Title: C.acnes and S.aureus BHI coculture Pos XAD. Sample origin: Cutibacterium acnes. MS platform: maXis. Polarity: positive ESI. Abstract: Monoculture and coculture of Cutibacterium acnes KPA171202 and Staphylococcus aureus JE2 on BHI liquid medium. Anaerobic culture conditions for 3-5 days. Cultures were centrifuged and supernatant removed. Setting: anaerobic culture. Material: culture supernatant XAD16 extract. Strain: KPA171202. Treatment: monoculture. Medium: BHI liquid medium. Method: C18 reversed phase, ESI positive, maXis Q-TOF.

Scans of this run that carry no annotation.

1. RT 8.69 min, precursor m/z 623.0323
<pre>
289.9419 | 6%
291.9405 | 4%
329.9586 | 4%
331.9535 | 15%
351.9612 | 10%
353.9547 | 7%
373.9653 | 5%
393.9684 | 23%
411.9752 | 5%
413.9745 | 17%
415.9728 | 16%
416.9653 | 4%
455.9867 | 18%
457.9835 | 7%
475.9926 | 25%
477.9904 | 43%
478.9797 | 4%
540.0056 | 100%
541.0087 | 10%
558.0159 | 34%
559.0171 | 5%
623.0318 | 88%
</pre>

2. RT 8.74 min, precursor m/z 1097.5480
<pre>
148.0097 | 7%
189.0825 | 6%
254.1913 | 5%
263.1492 | 7%
355.1180 | 5%
498.2873 | 8%
538.2843 | 18%
539.2869 | 5%
560.2648 | 73%
561.2678 | 34%
562.2629 | 17%
563.2542 | 6%
565.2370 | 5%
577.1368 | 7%
581.2160 | 5%
584.1705 | 6%
584.3162 | 9%
586.1740 | 6%
596.3226 | 7%
838.4449 | 9%
1075.5773 | 5%
1097.5468 | 100%
</pre>

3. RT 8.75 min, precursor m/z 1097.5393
<pre>
169.1385 | 6%
286.1835 | 9%
314.1300 | 6%
337.2395 | 8%
344.1796 | 7%
462.2761 | 8%
516.3080 | 6%
539.3323 | 7%
560.2640 | 97%
561.2654 | 54%
562.2686 | 20%
563.1872 | 6%
563.2682 | 9%
626.1851 | 6%
666.2808 | 7%
752.3378 | 6%
997.8569 | 7%
1076.5760 | 11%
1077.5574 | 21%
1078.5787 | 6%
1094.3384 | 6%
1097.5258 | 100%
</pre>

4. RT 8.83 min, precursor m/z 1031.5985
<pre>
192.1159 | 3%
316.1830 | 3%
326.2060 | 3%
337.2469 | 8%
338.2550 | 4%
364.1780 | 3%
383.1546 | 4%
462.2668 | 100%
463.2644 | 29%
464.2674 | 13%
480.2763 | 44%
481.2863 | 13%
498.2929 | 37%
499.2853 | 9%
505.1822 | 3%
516.2969 | 12%
538.2784 | 5%
560.2615 | 33%
561.2758 | 7%
562.2599 | 7%
772.3232 | 3%
829.4338 | 3%
</pre>

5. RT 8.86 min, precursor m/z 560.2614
<pre>
95.0753 | 1%
112.0376 | 1%
116.0397 | 2%
116.0712 | 2%
151.0713 | 1%
184.0766 | 2%
189.1031 | 1%
195.1125 | 1%
209.0873 | 2%
211.1380 | 1%
229.1563 | 2%
250.1480 | 1%
260.0868 | 1%
287.1308 | 1%
293.2028 | 2%
299.2522 | 1%
300.0370 | 1%
319.2413 | 1%
353.1524 | 1%
445.2805 | 1%
517.2612 | 1%
560.2639 | 100%
</pre>

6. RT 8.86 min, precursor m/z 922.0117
<pre>
143.0806 | 4%
183.0781 | 3%
183.1538 | 4%
338.2530 | 3%
372.1606 | 4%
430.3133 | 4%
462.2721 | 6%
520.2634 | 6%
538.2861 | 6%
560.2625 | 33%
561.2685 | 11%
562.2639 | 11%
571.2553 | 4%
591.1915 | 4%
919.4268 | 4%
922.0093 | 100%
</pre>

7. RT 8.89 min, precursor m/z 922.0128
<pre>
104.9971 | 4%
118.0909 | 4%
184.0704 | 4%
229.1557 | 5%
315.1302 | 4%
329.1651 | 3%
344.1679 | 3%
405.2206 | 3%
438.2039 | 4%
454.0983 | 3%
538.2763 | 4%
539.2806 | 5%
541.2905 | 3%
560.2632 | 31%
561.2679 | 12%
569.2380 | 3%
587.5604 | 4%
599.1703 | 3%
662.8259 | 3%
789.9783 | 5%
919.4125 | 4%
922.0098 | 100%
</pre>

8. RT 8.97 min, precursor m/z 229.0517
<pre>
115.0616 | 9%
140.1091 | 8%
149.0880 | 10%
160.0801 | 6%
183.0926 | 100%
184.0953 | 21%
189.1126 | 6%
191.0923 | 5%
195.9048 | 5%
</pre>

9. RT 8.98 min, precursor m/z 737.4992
<pre>
114.0565 | 4%
120.0830 | 4%
133.0844 | 5%
144.0788 | 6%
160.1018 | 4%
173.0996 | 3%
184.0740 | 9%
195.0607 | 3%
229.1545 | 15%
230.1559 | 4%
244.1320 | 4%
305.1223 | 4%
360.2292 | 4%
376.1333 | 4%
386.1599 | 3%
437.1876 | 6%
454.0938 | 4%
464.1648 | 4%
560.2581 | 15%
561.2751 | 4%
734.1378 | 3%
737.4999 | 100%
</pre>

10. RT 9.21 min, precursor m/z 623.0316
<pre>
125.9926 | 4%
269.9391 | 4%
289.9422 | 6%
290.9278 | 5%
291.9372 | 5%
331.9522 | 10%
351.9589 | 7%
353.9568 | 5%
373.9603 | 5%
393.9686 | 21%
395.9688 | 5%
413.9771 | 13%
415.9735 | 12%
455.9866 | 19%
457.9816 | 7%
475.9955 | 20%
477.9892 | 38%
478.9850 | 5%
540.0057 | 100%
541.0074 | 13%
558.0144 | 33%
623.0308 | 87%
</pre>

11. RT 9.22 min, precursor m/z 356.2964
<pre>
95.0913 | 34%
101.0429 | 52%
103.0267 | 50%
114.9942 | 33%
115.0604 | 58%
119.0519 | 62%
133.0695 | 100%
143.0501 | 33%
149.0689 | 45%
151.0787 | 70%
165.0964 | 39%
171.0994 | 34%
177.1301 | 31%
191.1134 | 31%
193.1270 | 50%
195.1101 | 49%
197.0902 | 35%
239.0540 | 38%
273.2254 | 53%
291.1590 | 34%
313.2065 | 31%
338.2155 | 44%
</pre>

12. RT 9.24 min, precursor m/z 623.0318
<pre>
125.9921 | 4%
287.9479 | 4%
289.9429 | 6%
291.9380 | 5%
329.9564 | 4%
331.9525 | 8%
333.9489 | 5%
351.9584 | 9%
373.9671 | 4%
393.9691 | 19%
395.9694 | 6%
413.9745 | 16%
415.9736 | 19%
455.9858 | 16%
457.9821 | 6%
475.9927 | 23%
477.9868 | 32%
478.9851 | 5%
540.0057 | 100%
541.0099 | 11%
558.0146 | 32%
623.0311 | 93%
</pre>

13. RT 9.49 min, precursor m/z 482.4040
<pre>
110.1017 | 4%
126.0209 | 4%
133.0861 | 100%
147.1161 | 7%
151.0980 | 9%
154.0974 | 4%
175.0785 | 5%
177.1108 | 40%
178.1167 | 4%
195.1258 | 18%
199.1449 | 5%
223.1058 | 4%
236.1316 | 5%
239.1520 | 26%
266.1757 | 4%
283.1755 | 99%
284.1947 | 4%
285.1848 | 4%
434.2026 | 7%
435.1923 | 4%
479.2635 | 10%
480.2594 | 5%
</pre>

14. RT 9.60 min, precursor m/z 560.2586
<pre>
112.0767 | 2%
126.0223 | 3%
134.0257 | 1%
193.0620 | 1%
208.0642 | 2%
217.1351 | 1%
223.0637 | 2%
229.1031 | 1%
229.1518 | 2%
238.1277 | 1%
243.0701 | 1%
245.1008 | 1%
263.1436 | 3%
313.1624 | 1%
342.1931 | 2%
359.0630 | 1%
359.1381 | 1%
514.1836 | 2%
515.3045 | 1%
517.2695 | 2%
558.2856 | 2%
560.2615 | 100%
</pre>

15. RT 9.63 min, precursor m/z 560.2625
<pre>
120.0822 | 2%
147.0558 | 1%
159.0984 | 2%
160.0354 | 1%
224.1225 | 1%
227.0402 | 2%
229.1535 | 4%
257.0420 | 2%
259.1326 | 1%
283.0769 | 1%
303.0604 | 2%
312.0564 | 1%
312.2629 | 2%
335.1437 | 1%
335.1870 | 2%
356.0679 | 2%
358.0810 | 2%
361.1374 | 1%
376.2082 | 1%
443.1013 | 1%
517.2545 | 2%
560.2640 | 100%
</pre>

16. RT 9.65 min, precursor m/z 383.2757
<pre>
112.0780 | 8%
126.0934 | 10%
138.0264 | 5%
166.0880 | 8%
167.0929 | 5%
178.0893 | 10%
206.1270 | 5%
208.0972 | 6%
225.1538 | 7%
234.1096 | 18%
236.1277 | 7%
263.1050 | 19%
264.1100 | 6%
265.1009 | 8%
279.1692 | 9%
291.1722 | 45%
292.1760 | 12%
336.2289 | 28%
337.2269 | 17%
338.2282 | 6%
381.2838 | 31%
383.2755 | 100%
</pre>

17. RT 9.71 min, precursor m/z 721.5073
<pre>
184.1505 | 1%
229.1460 | 2%
240.0405 | 1%
264.1531 | 1%
266.2593 | 1%
344.1745 | 1%
392.0497 | 1%
430.2320 | 1%
435.1791 | 2%
437.1344 | 1%
443.2305 | 1%
484.2388 | 1%
521.2098 | 1%
560.2628 | 2%
577.5090 | 1%
578.5186 | 2%
608.3690 | 1%
678.3456 | 1%
682.3063 | 1%
721.5073 | 100%
</pre>

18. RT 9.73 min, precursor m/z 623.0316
<pre>
287.9465 | 5%
289.9428 | 7%
290.9273 | 5%
291.9362 | 4%
311.9475 | 5%
331.9531 | 13%
333.9485 | 5%
351.9566 | 7%
353.9558 | 7%
393.9698 | 22%
413.9762 | 14%
415.9725 | 13%
455.9860 | 19%
457.9799 | 6%
475.9940 | 25%
477.9892 | 34%
478.9897 | 6%
540.0054 | 96%
541.0071 | 12%
558.0146 | 31%
559.0192 | 5%
623.0306 | 100%
</pre>

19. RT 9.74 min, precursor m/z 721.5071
<pre>
184.0742 | 2%
203.1011 | 1%
207.1266 | 1%
229.1519 | 1%
249.0387 | 1%
250.9921 | 1%
357.1475 | 1%
437.1967 | 1%
462.2690 | 2%
474.0751 | 1%
479.2534 | 1%
504.3116 | 1%
530.2279 | 1%
560.2173 | 1%
560.2707 | 2%
577.5210 | 2%
578.5277 | 2%
675.5043 | 1%
718.4197 | 1%
719.3104 | 1%
721.5065 | 100%
</pre>

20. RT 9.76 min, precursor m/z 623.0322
<pre>
269.9367 | 4%
289.9439 | 6%
290.9271 | 4%
311.9478 | 4%
331.9532 | 8%
351.9594 | 7%
353.9535 | 5%
373.9657 | 5%
393.9673 | 22%
395.9650 | 4%
413.9745 | 13%
415.9715 | 15%
455.9853 | 19%
457.9853 | 6%
475.9926 | 20%
477.9880 | 37%
478.9883 | 7%
540.0039 | 95%
541.0073 | 14%
558.0162 | 33%
559.0226 | 6%
623.0315 | 100%
</pre>

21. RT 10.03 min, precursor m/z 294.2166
<pre>
109.0365 | 6%
125.0732 | 39%
135.1071 | 10%
137.0716 | 18%
138.1239 | 6%
165.0704 | 8%
179.0657 | 6%
191.1166 | 7%
192.9919 | 6%
193.1331 | 7%
194.1368 | 6%
201.1015 | 6%
221.1254 | 9%
221.1609 | 40%
222.1086 | 6%
237.1209 | 7%
247.1444 | 16%
248.1528 | 10%
249.1575 | 100%
250.1596 | 24%
251.0888 | 6%
292.2009 | 10%
</pre>

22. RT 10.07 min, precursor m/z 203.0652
<pre>
95.0654 | 5%
121.0678 | 5%
138.0609 | 12%
156.1689 | 6%
159.0948 | 8%
162.1042 | 8%
163.1172 | 6%
164.0444 | 9%
188.0410 | 32%
201.1118 | 6%
203.0656 | 100%
</pre>

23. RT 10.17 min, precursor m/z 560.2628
<pre>
150.9894 | 4%
151.0736 | 4%
163.0602 | 5%
171.1587 | 6%
205.0434 | 4%
226.0596 | 4%
273.0347 | 4%
298.1829 | 4%
310.1046 | 4%
313.0195 | 4%
372.1896 | 4%
401.1195 | 4%
416.1805 | 4%
448.0158 | 4%
487.1089 | 4%
560.2620 | 100%
</pre>

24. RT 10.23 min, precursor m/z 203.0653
<pre>
136.0974 | 6%
150.0706 | 5%
156.0837 | 6%
160.0845 | 5%
163.0346 | 7%
163.1068 | 6%
169.0740 | 10%
170.0846 | 6%
185.0760 | 5%
187.0620 | 5%
187.1143 | 5%
188.0199 | 5%
188.0417 | 14%
201.1210 | 6%
203.0655 | 100%
</pre>

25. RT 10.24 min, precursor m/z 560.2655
<pre>
133.0462 | 5%
156.0620 | 4%
156.9629 | 5%
187.1152 | 4%
223.1471 | 4%
236.9703 | 6%
239.0802 | 4%
240.1698 | 4%
249.1536 | 4%
281.1105 | 4%
282.2524 | 4%
285.1275 | 4%
347.0344 | 5%
462.2647 | 5%
501.5575 | 4%
517.2697 | 5%
558.3994 | 4%
560.2620 | 100%
</pre>

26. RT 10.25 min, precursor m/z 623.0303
<pre>
269.9374 | 5%
287.9478 | 5%
289.9440 | 6%
291.9359 | 5%
331.9561 | 11%
351.9608 | 11%
352.9423 | 6%
353.9561 | 7%
373.9645 | 5%
393.9692 | 20%
395.9673 | 5%
413.9760 | 16%
415.9745 | 12%
455.9864 | 18%
457.9819 | 9%
475.9959 | 24%
477.9910 | 40%
478.9879 | 6%
540.0060 | 100%
541.0090 | 12%
558.0186 | 38%
623.0317 | 96%
</pre>

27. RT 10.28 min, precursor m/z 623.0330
<pre>
289.9465 | 6%
290.9269 | 5%
311.9466 | 7%
329.9594 | 8%
331.9532 | 13%
333.9493 | 4%
351.9591 | 8%
353.9545 | 6%
373.9641 | 5%
393.9704 | 27%
395.9637 | 10%
413.9771 | 15%
415.9727 | 17%
416.9586 | 5%
455.9847 | 21%
457.9891 | 7%
475.9913 | 23%
477.9912 | 43%
540.0051 | 100%
541.0106 | 11%
558.0157 | 35%
623.0323 | 98%
</pre>

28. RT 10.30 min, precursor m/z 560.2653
<pre>
101.0733 | 4%
156.0581 | 4%
171.0782 | 4%
235.1295 | 4%
245.0895 | 4%
247.0784 | 4%
253.2817 | 4%
279.1318 | 5%
411.0873 | 5%
462.2845 | 4%
501.0886 | 4%
521.2133 | 4%
557.2711 | 5%
557.4944 | 4%
560.2629 | 100%
</pre>

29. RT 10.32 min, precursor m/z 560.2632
<pre>
100.1161 | 8%
104.0722 | 6%
126.0181 | 5%
176.0649 | 5%
213.0266 | 5%
317.1529 | 8%
360.1886 | 6%
462.2599 | 6%
517.2700 | 6%
518.2021 | 6%
531.2524 | 6%
558.2286 | 7%
560.2645 | 100%
</pre>

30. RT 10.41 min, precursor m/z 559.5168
<pre>
109.0655 | 2%
183.0961 | 3%
185.0467 | 2%
188.0717 | 2%
230.1614 | 2%
258.1296 | 2%
321.1480 | 2%
335.2856 | 2%
369.1349 | 2%
475.2488 | 2%
501.2007 | 2%
517.2791 | 5%
530.1701 | 2%
559.5143 | 100%
</pre>

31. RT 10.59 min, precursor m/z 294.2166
<pre>
125.0709 | 26%
132.0432 | 5%
137.0734 | 11%
138.0714 | 6%
150.1266 | 5%
169.0181 | 5%
193.0997 | 7%
193.1303 | 10%
216.0146 | 4%
219.0033 | 5%
221.1638 | 35%
224.1314 | 5%
247.1418 | 27%
248.1373 | 14%
249.1574 | 100%
250.1582 | 11%
292.2068 | 8%
294.2168 | 35%
</pre>

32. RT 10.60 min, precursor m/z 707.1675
<pre>
121.0881 | 7%
169.0455 | 8%
223.0645 | 14%
224.0678 | 9%
225.0610 | 8%
228.0427 | 7%
244.1302 | 14%
288.0215 | 7%
299.0579 | 20%
300.0606 | 9%
301.0609 | 8%
355.0658 | 18%
356.0736 | 14%
357.0669 | 13%
359.0241 | 13%
360.0276 | 7%
361.0268 | 12%
373.0980 | 9%
530.2918 | 8%
705.2883 | 6%
705.3486 | 19%
707.1638 | 100%
</pre>

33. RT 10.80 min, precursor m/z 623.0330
<pre>
125.9924 | 4%
269.9388 | 5%
287.9474 | 7%
289.9453 | 9%
329.9557 | 9%
331.9502 | 14%
333.9473 | 5%
351.9555 | 13%
353.9563 | 6%
371.9670 | 5%
393.9696 | 23%
395.9647 | 6%
413.9751 | 19%
415.9738 | 11%
455.9878 | 15%
457.9841 | 5%
475.9926 | 22%
477.9879 | 34%
540.0066 | 100%
541.0068 | 7%
558.0146 | 32%
623.0308 | 95%
</pre>

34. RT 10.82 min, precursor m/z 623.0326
<pre>
287.9463 | 6%
289.9424 | 7%
290.9230 | 7%
291.9332 | 10%
329.9591 | 6%
331.9536 | 18%
351.9574 | 10%
353.9602 | 5%
373.9641 | 5%
393.9699 | 25%
395.9673 | 6%
413.9745 | 14%
415.9712 | 15%
455.9875 | 15%
457.9794 | 6%
475.9923 | 27%
477.9854 | 37%
478.9898 | 8%
540.0063 | 100%
541.0043 | 11%
558.0164 | 46%
623.0319 | 82%
</pre>

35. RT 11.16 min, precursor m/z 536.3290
<pre>
132.9938 | 5%
146.0294 | 3%
196.9802 | 4%
222.1056 | 5%
229.1543 | 4%
253.0412 | 47%
254.0516 | 4%
271.0541 | 8%
280.2595 | 3%
281.2975 | 8%
282.2794 | 100%
283.2827 | 18%
299.3045 | 26%
309.1032 | 32%
310.1131 | 5%
311.3036 | 3%
327.1119 | 8%
365.1606 | 21%
366.1732 | 9%
389.1024 | 5%
421.2305 | 11%
499.2801 | 18%
</pre>

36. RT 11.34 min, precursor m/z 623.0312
<pre>
167.9992 | 10%
245.9406 | 10%
289.9456 | 11%
290.9260 | 9%
291.9364 | 10%
329.9533 | 7%
331.9529 | 11%
351.9602 | 18%
373.9691 | 11%
393.9719 | 38%
395.9647 | 9%
413.9781 | 16%
415.9712 | 17%
455.9850 | 18%
457.9954 | 12%
475.9920 | 36%
477.9897 | 55%
478.9771 | 9%
540.0081 | 100%
541.0122 | 13%
558.0182 | 39%
623.0336 | 81%
</pre>

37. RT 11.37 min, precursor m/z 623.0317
<pre>
208.9645 | 7%
247.9276 | 8%
269.9314 | 9%
287.9441 | 7%
289.9425 | 19%
291.9314 | 6%
331.9480 | 12%
333.9433 | 12%
351.9602 | 19%
393.9311 | 7%
393.9674 | 31%
413.9744 | 27%
415.9706 | 14%
455.9900 | 36%
457.9992 | 9%
475.9915 | 25%
477.9884 | 66%
540.0049 | 89%
541.0021 | 20%
557.9542 | 7%
558.0234 | 21%
623.0349 | 100%
</pre>

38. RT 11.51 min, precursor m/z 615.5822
<pre>
201.1082 | 5%
217.1281 | 5%
246.0345 | 5%
281.0730 | 6%
288.1258 | 5%
289.0919 | 5%
363.1588 | 5%
415.2878 | 6%
502.1588 | 5%
503.1474 | 9%
615.5833 | 100%
</pre>

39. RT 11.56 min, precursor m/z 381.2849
<pre>
112.0770 | 10%
126.0917 | 24%
176.0670 | 26%
178.0842 | 19%
178.1217 | 8%
180.1025 | 20%
182.1198 | 7%
206.1174 | 12%
225.1562 | 11%
234.1139 | 41%
236.1286 | 11%
261.1487 | 8%
263.1378 | 10%
279.1688 | 19%
291.1709 | 100%
292.1739 | 26%
293.1424 | 7%
295.2083 | 8%
308.1971 | 8%
336.2272 | 78%
337.2305 | 20%
381.2839 | 85%
</pre>

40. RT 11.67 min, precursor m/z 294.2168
<pre>
95.0654 | 10%
96.0877 | 10%
125.0723 | 32%
126.0671 | 6%
136.1184 | 13%
137.0703 | 15%
162.0939 | 19%
164.9939 | 9%
165.1042 | 7%
179.1046 | 6%
193.1322 | 12%
216.0107 | 9%
221.1643 | 45%
222.1636 | 7%
222.2241 | 8%
241.1538 | 7%
247.1444 | 23%
248.1450 | 17%
249.1593 | 100%
250.1607 | 9%
254.2834 | 8%
294.2200 | 38%
</pre>

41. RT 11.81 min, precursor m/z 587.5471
<pre>
165.9643 | 6%
176.0355 | 5%
176.0663 | 11%
323.0660 | 6%
414.2316 | 6%
456.0559 | 5%
519.2595 | 7%
543.3038 | 5%
587.5438 | 100%
</pre>

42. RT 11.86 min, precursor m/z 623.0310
<pre>
184.9729 | 7%
269.9426 | 10%
290.9267 | 10%
331.9482 | 30%
338.3576 | 7%
351.9606 | 9%
373.9682 | 7%
393.9288 | 7%
393.9708 | 37%
394.0267 | 8%
413.9713 | 15%
415.9608 | 11%
415.9871 | 12%
455.9886 | 24%
457.9851 | 9%
475.9899 | 37%
477.9362 | 8%
477.9852 | 44%
540.0099 | 100%
558.0169 | 31%
621.4173 | 12%
623.0361 | 92%
</pre>

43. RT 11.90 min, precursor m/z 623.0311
<pre>
268.9821 | 11%
274.9309 | 9%
287.9472 | 10%
290.9082 | 10%
331.9505 | 20%
333.9573 | 20%
373.9650 | 11%
393.9547 | 26%
395.9725 | 16%
413.9681 | 21%
415.9719 | 18%
455.9883 | 25%
457.9778 | 17%
475.9936 | 33%
477.9847 | 30%
539.9414 | 9%
540.0065 | 100%
558.0093 | 24%
578.2258 | 11%
621.2446 | 11%
621.4217 | 10%
623.0311 | 89%
</pre>

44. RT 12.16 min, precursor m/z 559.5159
<pre>
154.0853 | 6%
176.0317 | 6%
176.0660 | 10%
200.0841 | 5%
301.0086 | 5%
396.1408 | 6%
471.1525 | 5%
516.2266 | 6%
557.3685 | 6%
559.5118 | 100%
</pre>

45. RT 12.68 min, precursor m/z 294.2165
<pre>
125.0705 | 28%
134.0958 | 15%
136.1136 | 7%
137.0707 | 23%
158.0176 | 7%
162.0938 | 9%
164.9970 | 15%
179.1156 | 6%
182.1277 | 8%
191.1194 | 8%
216.0075 | 8%
219.1153 | 7%
221.1638 | 21%
222.1661 | 9%
239.1384 | 8%
247.1421 | 35%
249.1081 | 7%
249.1602 | 100%
250.1407 | 10%
250.1602 | 20%
292.2019 | 19%
294.2156 | 35%
</pre>

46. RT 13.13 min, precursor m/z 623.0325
<pre>
204.9733 | 4%
269.9370 | 4%
287.9501 | 5%
289.9418 | 6%
290.9270 | 5%
331.9528 | 12%
351.9565 | 11%
353.9518 | 5%
373.9641 | 4%
393.9706 | 21%
413.9753 | 13%
415.9707 | 14%
455.9880 | 22%
457.9827 | 4%
475.9954 | 24%
477.9886 | 36%
478.9876 | 6%
540.0056 | 89%
541.0060 | 15%
558.0157 | 32%
559.0164 | 5%
623.0317 | 100%
</pre>

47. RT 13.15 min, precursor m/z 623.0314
<pre>
269.9385 | 5%
289.9442 | 7%
329.9562 | 5%
331.9527 | 13%
333.9471 | 6%
349.9614 | 5%
351.9585 | 7%
353.9546 | 7%
393.9708 | 21%
395.9675 | 4%
413.9765 | 15%
415.9707 | 16%
455.9855 | 21%
457.9855 | 7%
475.9921 | 21%
477.9887 | 40%
478.9863 | 4%
540.0067 | 100%
541.0078 | 10%
558.0154 | 33%
559.0186 | 4%
623.0327 | 93%
</pre>

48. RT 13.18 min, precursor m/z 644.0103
<pre>
161.0882 | 5%
183.1139 | 6%
211.1370 | 6%
234.1280 | 5%
240.0943 | 4%
243.1408 | 4%
259.0884 | 5%
300.0844 | 5%
397.2102 | 5%
398.2004 | 5%
491.4922 | 4%
514.0820 | 5%
516.1797 | 7%
525.0132 | 5%
529.4935 | 4%
536.2226 | 5%
554.2449 | 100%
555.2449 | 22%
572.2675 | 12%
573.2706 | 4%
622.0253 | 6%
644.0107 | 18%
</pre>

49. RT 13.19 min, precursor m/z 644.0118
<pre>
104.0519 | 6%
129.1078 | 6%
143.0853 | 9%
144.0683 | 7%
159.0990 | 6%
171.0751 | 8%
181.0998 | 6%
184.1076 | 6%
186.1254 | 6%
201.1246 | 7%
260.1119 | 6%
412.1674 | 6%
461.2361 | 6%
462.2570 | 7%
500.2116 | 6%
511.6176 | 5%
517.1844 | 6%
554.2475 | 100%
555.2485 | 23%
572.2653 | 11%
602.0291 | 6%
610.2332 | 5%
</pre>

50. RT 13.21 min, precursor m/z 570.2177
<pre>
120.0800 | 3%
230.1117 | 4%
253.1987 | 4%
310.0974 | 2%
398.2249 | 2%
408.0889 | 4%
462.1463 | 3%
514.1823 | 5%
515.1944 | 5%
516.0894 | 3%
516.1851 | 100%
517.1898 | 30%
518.1851 | 8%
532.1950 | 3%
533.2065 | 4%
534.1970 | 38%
535.1978 | 12%
536.2032 | 7%
552.2080 | 20%
553.2028 | 5%
554.2396 | 7%
570.2185 | 30%
</pre>

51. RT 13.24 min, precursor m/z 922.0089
<pre>
204.0861 | 4%
215.1395 | 4%
217.1221 | 4%
229.1529 | 5%
244.1294 | 4%
274.0868 | 9%
342.2306 | 3%
344.1657 | 5%
396.1049 | 3%
462.2696 | 5%
486.1897 | 3%
554.2457 | 11%
608.8640 | 3%
622.0335 | 5%
703.2863 | 3%
756.2661 | 3%
762.0832 | 3%
764.6005 | 3%
772.2517 | 3%
790.0065 | 3%
885.3542 | 3%
922.0120 | 100%
</pre>

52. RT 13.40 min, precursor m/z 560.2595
<pre>
103.0589 | 5%
109.1085 | 5%
112.0928 | 4%
115.0626 | 4%
136.0797 | 4%
163.0391 | 4%
209.1003 | 4%
215.1271 | 4%
224.0665 | 4%
237.1299 | 4%
250.9600 | 5%
306.9856 | 5%
337.1981 | 5%
427.1608 | 5%
506.2316 | 4%
516.1935 | 5%
554.2122 | 4%
554.2458 | 10%
555.2425 | 6%
557.2542 | 4%
558.2448 | 8%
560.2635 | 100%
</pre>

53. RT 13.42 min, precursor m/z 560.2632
<pre>
109.0340 | 9%
130.0519 | 8%
138.0992 | 6%
146.0636 | 6%
157.0513 | 6%
212.1033 | 6%
244.1237 | 8%
247.1275 | 6%
299.2574 | 7%
337.2497 | 14%
338.2542 | 7%
408.1138 | 11%
428.1490 | 7%
456.2170 | 8%
478.7713 | 7%
506.2318 | 7%
524.2371 | 15%
554.2431 | 9%
555.2502 | 10%
557.2497 | 9%
558.2416 | 11%
560.2628 | 100%
</pre>

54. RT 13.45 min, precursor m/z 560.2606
<pre>
120.0817 | 6%
127.0888 | 6%
179.0433 | 7%
217.0816 | 7%
296.2395 | 11%
304.8560 | 6%
337.2426 | 6%
384.3116 | 8%
397.1032 | 6%
448.9770 | 7%
471.1074 | 6%
472.1679 | 7%
488.2366 | 8%
506.2285 | 6%
522.2737 | 7%
524.2375 | 7%
526.2609 | 7%
537.1273 | 6%
554.2487 | 8%
555.2550 | 6%
558.2368 | 16%
560.2631 | 100%
</pre>

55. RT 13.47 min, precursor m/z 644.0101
<pre>
97.0278 | 7%
171.0767 | 7%
186.1285 | 6%
199.0750 | 8%
211.1497 | 5%
215.1480 | 5%
300.1529 | 5%
434.1016 | 6%
434.5222 | 5%
438.4237 | 5%
462.2648 | 12%
469.2343 | 7%
514.7978 | 5%
534.1920 | 8%
536.2226 | 7%
554.2477 | 100%
555.2444 | 17%
556.2498 | 8%
572.2542 | 10%
573.2601 | 12%
622.0293 | 8%
644.0086 | 26%
</pre>

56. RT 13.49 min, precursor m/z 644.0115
<pre>
152.0565 | 8%
162.0959 | 6%
167.0823 | 6%
183.1441 | 7%
186.1288 | 6%
209.0354 | 6%
209.1266 | 7%
230.1223 | 6%
318.2053 | 8%
408.0760 | 7%
437.8847 | 6%
462.2760 | 15%
533.1788 | 7%
535.2006 | 7%
554.2479 | 100%
555.2504 | 20%
556.2587 | 7%
560.2657 | 7%
569.2167 | 6%
572.2614 | 12%
622.0267 | 9%
644.0089 | 30%
</pre>

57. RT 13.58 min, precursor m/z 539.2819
<pre>
120.0815 | 4%
147.0753 | 6%
148.0050 | 100%
150.0057 | 16%
152.0588 | 6%
200.0427 | 5%
230.0604 | 5%
230.1648 | 5%
337.2527 | 10%
342.8603 | 5%
359.2374 | 10%
385.0072 | 5%
395.2554 | 19%
396.2561 | 10%
413.2670 | 33%
414.2689 | 8%
484.2456 | 39%
485.2563 | 12%
502.2622 | 20%
503.2632 | 10%
504.2547 | 4%
520.2612 | 10%
</pre>

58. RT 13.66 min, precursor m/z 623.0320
<pre>
125.9931 | 5%
289.9439 | 8%
291.9376 | 4%
311.9472 | 4%
329.9566 | 5%
331.9525 | 12%
333.9485 | 4%
351.9585 | 8%
353.9553 | 5%
393.9710 | 22%
413.9769 | 17%
415.9723 | 15%
455.9872 | 19%
457.9816 | 7%
475.9930 | 24%
477.9893 | 41%
478.9901 | 6%
540.0059 | 96%
541.0101 | 12%
558.0170 | 36%
559.0234 | 5%
623.0328 | 100%
</pre>

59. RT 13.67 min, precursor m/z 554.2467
<pre>
113.0701 | 5%
148.0046 | 6%
259.0221 | 5%
292.1117 | 6%
294.0376 | 5%
361.1467 | 5%
382.0490 | 5%
413.2739 | 8%
458.8817 | 6%
471.9095 | 5%
484.2391 | 6%
518.2238 | 11%
534.1860 | 7%
536.1627 | 5%
536.2365 | 24%
537.2444 | 5%
554.2449 | 100%
</pre>

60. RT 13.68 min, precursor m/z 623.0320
<pre>
269.9398 | 4%
289.9420 | 5%
290.9263 | 4%
291.9381 | 4%
311.9464 | 4%
331.9524 | 10%
351.9588 | 9%
353.9558 | 4%
393.9691 | 23%
395.9645 | 4%
413.9762 | 13%
415.9726 | 15%
455.9864 | 20%
457.9804 | 7%
475.9939 | 24%
477.9897 | 43%
478.9807 | 4%
540.0052 | 97%
541.0087 | 13%
558.0168 | 34%
559.0183 | 4%
623.0317 | 100%
</pre>
